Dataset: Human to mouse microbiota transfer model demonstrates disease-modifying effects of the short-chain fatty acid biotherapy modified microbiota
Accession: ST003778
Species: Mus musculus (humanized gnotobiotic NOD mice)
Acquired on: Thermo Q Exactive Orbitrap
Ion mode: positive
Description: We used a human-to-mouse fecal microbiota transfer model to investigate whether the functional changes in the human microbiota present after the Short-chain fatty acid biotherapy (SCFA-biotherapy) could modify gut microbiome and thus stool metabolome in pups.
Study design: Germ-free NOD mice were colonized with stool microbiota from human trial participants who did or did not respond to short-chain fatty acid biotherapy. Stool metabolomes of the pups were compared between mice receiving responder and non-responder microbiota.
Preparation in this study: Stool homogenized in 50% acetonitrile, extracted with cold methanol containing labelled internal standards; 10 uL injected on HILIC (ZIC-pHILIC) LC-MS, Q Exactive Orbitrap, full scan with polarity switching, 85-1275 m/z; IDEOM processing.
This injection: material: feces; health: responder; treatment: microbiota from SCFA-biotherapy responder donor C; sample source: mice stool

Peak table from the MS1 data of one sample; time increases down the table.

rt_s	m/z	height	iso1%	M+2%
251	492.235	2.8e6	-	-
251	504.370	2.2e6	-	-
251	334.267	1.0e6	-	-
252	482.361	3.6e6	-	-
252	893.564	1.2e6	-	-
252	407.280	1.1e6	-	-
252	373.259	1.1e6	-	-
252	531.313	2.4e6	-	-
252	498.347	2.3e6	-	-
252	494.323	1.8e6	-	-
252	353.233	1.5e6	-	-
252	349.179	1.2e6	-	-
252	318.273	1.1e6	-	-
253	411.330	2.3e6	-	-
253	347.261	1.1e6	-	-
253	345.184	1.0e6	-	-
253	371.242	1.0e6	-	-
254	282.280	3.6e6	-	-
254	325.274	1.8e6	-	-
254	209.154	9.4e5	-	-
254	280.163	9.3e5	-	-
255	471.347	3.3e6	-	-
255	423.362	2.4e6	-	-
255	244.191	1.7e6	-	-
255	351.217	1.6e6	-	-
255	575.308	1.6e6	-	-
255	359.279	1.3e6	-	-
255	841.482	9.9e5	-	-
256	392.218	2.1e6	-	-
256	505.268	1.7e6	-	-
256	567.319	1.6e6	-	-
256	423.329	1.5e6	-	-
256	226.181	1.0e6	-	-
256	405.302	9.5e5	-	-
256	489.241	9.3e5	-	-
257	439.357	2.6e6	-	-
257	554.299	1.6e6	-	-
257	359.222	1.6e6	-	-
257	510.355	1.5e6	-	-
257	479.258	1.4e6	-	-
257	469.295	1.4e6	-	-
257	452.321	1.1e6	-	-
258	410.255	1.0e6	-	-
259	358.297	1.9e6	-	-
259	955.569	1.2e6	-	-
259	370.234	1.0e6	-	-
260	425.307	1.4e6	-	-
260	429.269	1.2e6	-	-
260	969.585	1.1e6	-	-
260	399.197	1.1e6	-	-
260	490.356	1.1e6	-	-
260	415.322	1.0e6	-	-
260	551.307	1.0e6	-	-
261	368.280	1.6e6	-	-
261	483.365	1.3e6	-	-
261	340.259	1.3e6	-	-
261	472.351	1.1e6	-	-
261	624.449	1.0e6	-	-
261	432.282	9.7e5	-	-
262	555.313	2.8e6	-	-
262	361.295	1.7e6	-	-
262	394.198	1.0e6	-	-
262	498.286	2.9e6	-	-
262	410.291	2.4e6	36	-
262	377.232	1.4e6	-	-
262	400.180	1.1e6	-	-
263	553.295	4.0e6	-	-
263	427.266	2.9e6	-	-
263	479.297	1.3e6	-	-
263	441.203	1.2e6	-	-
263	357.282	1.1e6	-	-
263	424.367	9.5e5	-	-
264	180.102	2.4e6	-	-
264	538.286	1.3e6	-	-
264	452.276	1.3e6	-	-
264	542.326	1.2e6	-	-
264	414.322	1.1e6	-	-
264	696.540	9.6e5	-	-
265	344.280	2.8e6	-	-
265	458.373	2.4e6	-	-
265	355.248	2.1e6	-	-
265	519.283	1.5e6	-	-
265	404.213	9.9e5	-	-
265	341.211	9.5e5	-	-
266	459.383	2.1e6	-	-
266	343.188	1.1e6	-	-
267	597.362	2.2e6	-	-
267	475.378	1.0e6	-	-
267	476.274	1.0e6	-	-
268	307.264	1.4e6	-	-
269	480.279	2.5e6	-	-
270	357.263	1.7e6	-	-
270	226.181	1.0e6	-	-
271	321.146	2.4e6	-	-
271	589.304	1.7e6	-	-
271	429.206	1.6e6	-	-
271	360.214	1.5e6	-	-
271	342.240	1.2e6	-	-
271	476.241	1.2e6	-	-
271	339.193	1.2e6	-	-
